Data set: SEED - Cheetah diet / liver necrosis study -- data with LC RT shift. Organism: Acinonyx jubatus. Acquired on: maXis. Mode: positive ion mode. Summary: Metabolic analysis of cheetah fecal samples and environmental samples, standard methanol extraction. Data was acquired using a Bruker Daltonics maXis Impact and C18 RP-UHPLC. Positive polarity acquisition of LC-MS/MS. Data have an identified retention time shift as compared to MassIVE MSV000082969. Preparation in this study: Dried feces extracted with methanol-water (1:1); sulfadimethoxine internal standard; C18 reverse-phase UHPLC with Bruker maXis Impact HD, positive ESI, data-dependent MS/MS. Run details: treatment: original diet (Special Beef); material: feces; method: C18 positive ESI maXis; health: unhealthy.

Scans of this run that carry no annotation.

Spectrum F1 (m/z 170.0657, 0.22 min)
[
- 68.982 <752>
- 69.983 <100>
- 82.014 <114>
- 84.959 <999>
- 86.992 <893>
- 87.993 <103>
- 88.990 <137>
- 96.987 <113>
- 99.029 <110>
- 100.025 <75>
- 102.971 <62>
- 105.003 <503>
- 106.003 <80>
- 110.009 <221>
- 117.039 <135>
- 123.014 <169>
- 128.019 <304>
- 129.020 <68>
]

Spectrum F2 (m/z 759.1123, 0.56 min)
[
- 121.064 <342>
- 122.068 <36>
- 138.091 <164>
- 622.029 <999>
- 623.032 <142>
]

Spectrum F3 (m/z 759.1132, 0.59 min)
[
- 121.064 <357>
- 122.068 <31>
- 138.091 <133>
- 622.029 <999>
- 623.032 <153>
]

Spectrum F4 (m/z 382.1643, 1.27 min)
[
- 84.960 <115>
- 138.022 <48>
- 156.035 <66>
- 174.043 <71>
- 184.027 <831>
- 185.031 <33>
- 202.038 <999>
- 203.043 <62>
- 220.049 <321>
- 221.053 <36>
- 283.095 <123>
- 284.098 <46>
- 301.107 <34>
]

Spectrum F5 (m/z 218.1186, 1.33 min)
[
- 82.064 <38>
- 84.960 <73>
- 100.077 <42>
- 119.049 <102>
- 122.057 <999>
- 137.059 <291>
- 138.023 <132>
- 146.062 <109>
- 156.013 <104>
- 156.031 <159>
- 158.060 <50>
- 170.964 <40>
- 172.004 <72>
- 174.038 <43>
- 185.981 <40>
- 188.048 <41>
- 190.018 <58>
- 192.058 <70>
]

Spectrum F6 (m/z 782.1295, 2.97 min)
[
- 144.080 <999>
- 145.083 <100>
- 161.106 <207>
- 622.030 <212>
]

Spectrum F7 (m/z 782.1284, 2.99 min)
[
- 144.080 <999>
- 145.084 <133>
- 161.107 <212>
- 622.028 <184>
- 623.027 <33>
- 690.317 <38>
]

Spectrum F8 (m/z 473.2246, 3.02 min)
[
- 116.070 <112>
- 195.076 <592>
- 196.079 <79>
- 213.086 <47>
- 223.071 <999>
- 224.074 <133>
- 232.145 <36>
- 294.145 <115>
- 322.139 <77>
]

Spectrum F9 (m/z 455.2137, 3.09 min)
[
- 116.071 <126>
- 161.070 <30>
- 166.049 <40>
- 195.076 <811>
- 196.080 <90>
- 223.071 <999>
- 224.074 <133>
- 232.144 <32>
- 294.144 <78>
- 322.139 <58>
]

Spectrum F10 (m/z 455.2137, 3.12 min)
[
- 116.070 <138>
- 122.059 <35>
- 166.049 <32>
- 195.076 <881>
- 196.079 <108>
- 223.071 <999>
- 224.074 <141>
- 232.144 <42>
- 294.144 <91>
- 322.139 <57>
]

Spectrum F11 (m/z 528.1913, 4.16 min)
[
- 120.079 <152>
- 129.101 <83>
- 136.074 <71>
- 159.091 <73>
- 173.091 <58>
- 196.943 <83>
- 201.124 <74>
- 203.136 <63>
- 214.951 <92>
- 389.195 <71>
- 409.132 <61>
- 485.146 <131>
- 487.164 <304>
- 488.164 <126>
- 503.157 <296>
- 505.174 <999>
- 506.176 <358>
- 523.187 <72>
]

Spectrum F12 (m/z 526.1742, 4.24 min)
[
- 369.169 <75>
- 387.181 <134>
- 388.184 <34>
- 405.186 <68>
- 406.195 <36>
- 423.200 <44>
- 467.139 <41>
- 485.149 <556>
- 486.151 <162>
- 487.144 <46>
- 503.158 <999>
- 504.161 <260>
- 505.158 <103>
- 521.167 <41>
]

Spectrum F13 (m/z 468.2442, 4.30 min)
[
- 156.075 <46>
- 271.141 <43>
- 285.157 <226>
- 286.159 <50>
- 343.162 <192>
- 344.169 <999>
- 345.172 <237>
- 346.177 <31>
- 468.242 <77>
]

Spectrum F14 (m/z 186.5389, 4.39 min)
[
- 84.959 <74>
- 118.039 <146>
- 119.044 <63>
- 124.006 <38>
- 137.022 <53>
- 138.002 <73>
- 141.069 <46>
- 142.017 <45>
- 147.007 <267>
- 151.020 <37>
- 152.060 <196>
- 156.013 <365>
- 159.017 <52>
- 165.018 <643>
- 169.030 <48>
- 174.024 <999>
- 181.064 <149>
- 183.028 <124>
]

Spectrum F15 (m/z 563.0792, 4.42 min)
[
- 131.048 <133>
- 137.057 <119>
- 139.036 <140>
- 149.022 <297>
- 153.017 <999>
- 162.065 <117>
- 163.072 <209>
- 167.032 <348>
- 195.027 <672>
- 197.077 <198>
- 257.042 <507>
- 271.092 <192>
- 379.116 <154>
- 407.106 <170>
- 437.120 <567>
- 438.122 <141>
- 465.116 <220>
- 517.078 <132>
]

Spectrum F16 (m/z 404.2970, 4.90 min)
[
- 107.084 <228>
- 145.099 <399>
- 147.114 <309>
- 157.100 <317>
- 183.115 <225>
- 197.130 <307>
- 199.146 <486>
- 209.131 <263>
- 213.161 <723>
- 227.142 <352>
- 245.150 <303>
- 307.240 <432>
- 325.251 <541>
- 335.233 <737>
- 353.244 <999>
- 371.256 <431>
- 402.281 <241>
- 404.296 <210>
]

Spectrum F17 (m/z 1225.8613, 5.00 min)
[
- 337.250 <32>
- 355.261 <791>
- 356.264 <198>
- 373.271 <999>
- 374.274 <259>
- 375.277 <39>
- 391.281 <179>
- 392.284 <47>
- 799.565 <43>
- 817.575 <68>
- 818.577 <40>
]

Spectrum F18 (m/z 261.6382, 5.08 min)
[
- 81.069 <68>
- 91.053 <147>
- 95.085 <66>
- 103.053 <94>
- 105.068 <77>
- 119.048 <65>
- 121.063 <999>
- 122.067 <107>
- 131.082 <66>
- 137.058 <181>
- 147.045 <71>
- 149.058 <299>
- 150.063 <69>
- 159.115 <74>
- 165.052 <66>
- 196.090 <112>
- 213.088 <170>
- 226.064 <82>
]

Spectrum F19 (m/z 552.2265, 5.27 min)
[
- 135.116 <49>
- 147.116 <82>
- 175.146 <55>
- 355.258 <62>
- 357.277 <101>
- 395.224 <860>
- 396.227 <246>
- 397.234 <49>
- 411.219 <65>
- 413.234 <999>
- 414.237 <234>
- 431.245 <434>
- 432.247 <92>
- 493.190 <821>
- 494.194 <258>
- 495.186 <56>
- 511.200 <505>
- 512.204 <147>
]

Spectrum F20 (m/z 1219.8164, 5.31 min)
[
- 271.168 <58>
- 335.234 <150>
- 336.239 <41>
- 353.245 <822>
- 354.249 <218>
- 371.256 <445>
- 372.259 <107>
- 389.266 <999>
- 390.270 <270>
- 391.273 <47>
- 407.277 <352>
- 408.280 <91>
- 795.535 <38>
- 813.545 <240>
- 814.551 <117>
]

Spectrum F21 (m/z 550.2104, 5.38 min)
[
- 395.227 <56>
- 411.221 <418>
- 412.220 <141>
- 413.232 <120>
- 429.228 <495>
- 430.228 <118>
- 447.240 <900>
- 448.242 <203>
- 493.185 <87>
- 509.183 <552>
- 510.189 <155>
- 511.199 <140>
- 527.195 <999>
- 528.198 <365>
- 529.204 <116>
- 545.204 <256>
- 546.209 <94>
- 547.323 <109>
]

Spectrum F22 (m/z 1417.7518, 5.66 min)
[
- 339.268 <47>
- 357.278 <999>
- 358.281 <254>
- 359.284 <32>
- 375.288 <232>
- 376.291 <58>
- 423.362 <60>
- 441.370 <83>
- 749.569 <35>
- 767.583 <69>
- 768.583 <38>
- 847.535 <48>
- 865.545 <45>
]

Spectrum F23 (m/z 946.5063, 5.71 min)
[
- 141.020 <31>
- 195.138 <49>
- 339.266 <129>
- 357.278 <999>
- 358.281 <265>
- 375.288 <43>
- 376.292 <41>
- 423.361 <83>
- 424.370 <35>
- 441.371 <51>
- 442.372 <42>
]

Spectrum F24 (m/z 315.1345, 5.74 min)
[
- 120.081 <78>
- 122.059 <64>
- 124.074 <113>
- 134.096 <41>
- 138.089 <87>
- 162.090 <34>
- 166.087 <68>
- 180.032 <34>
- 180.101 <999>
- 181.104 <95>
- 204.032 <397>
- 206.047 <44>
- 222.042 <352>
- 223.046 <51>
- 224.058 <70>
- 240.053 <250>
- 241.053 <34>
- 258.066 <63>
]

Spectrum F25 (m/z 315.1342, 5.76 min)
[
- 120.080 <106>
- 122.059 <97>
- 124.075 <125>
- 134.095 <69>
- 138.091 <118>
- 162.090 <35>
- 166.086 <78>
- 180.100 <999>
- 181.103 <127>
- 204.032 <375>
- 205.034 <41>
- 206.048 <65>
- 222.042 <326>
- 224.059 <75>
- 240.053 <304>
- 241.056 <59>
- 242.068 <45>
- 258.062 <72>
]

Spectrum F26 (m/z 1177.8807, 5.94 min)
[
- 339.267 <56>
- 357.278 <999>
- 358.281 <262>
- 359.284 <35>
- 375.288 <284>
- 376.291 <76>
]

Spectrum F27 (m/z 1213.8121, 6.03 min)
[
- 429.239 <44>
- 435.247 <134>
- 436.249 <39>
- 819.506 <999>
- 820.509 <877>
- 821.514 <329>
- 822.516 <85>
- 823.508 <39>
- 825.522 <134>
- 826.528 <63>
- 837.514 <39>
- 838.520 <31>
- 1210.792 <37>
]

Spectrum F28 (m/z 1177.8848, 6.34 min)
[
- 339.268 <120>
- 340.271 <30>
- 357.278 <999>
- 358.282 <509>
- 359.285 <64>
- 375.289 <338>
- 376.292 <90>
- 393.299 <38>
- 767.581 <55>
- 768.585 <30>
- 785.591 <263>
- 786.595 <151>
- 787.599 <40>
]

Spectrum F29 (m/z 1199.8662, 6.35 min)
[
- 415.281 <999>
- 416.285 <262>
- 417.288 <43>
- 433.292 <120>
- 434.295 <31>
- 807.573 <169>
- 808.577 <91>
]

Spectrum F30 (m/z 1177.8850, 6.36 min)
[
- 339.268 <136>
- 340.271 <36>
- 357.278 <999>
- 358.282 <542>
- 359.285 <69>
- 375.289 <339>
- 376.292 <90>
- 393.299 <37>
- 767.581 <53>
- 785.592 <246>
- 786.595 <138>
- 787.599 <38>
]
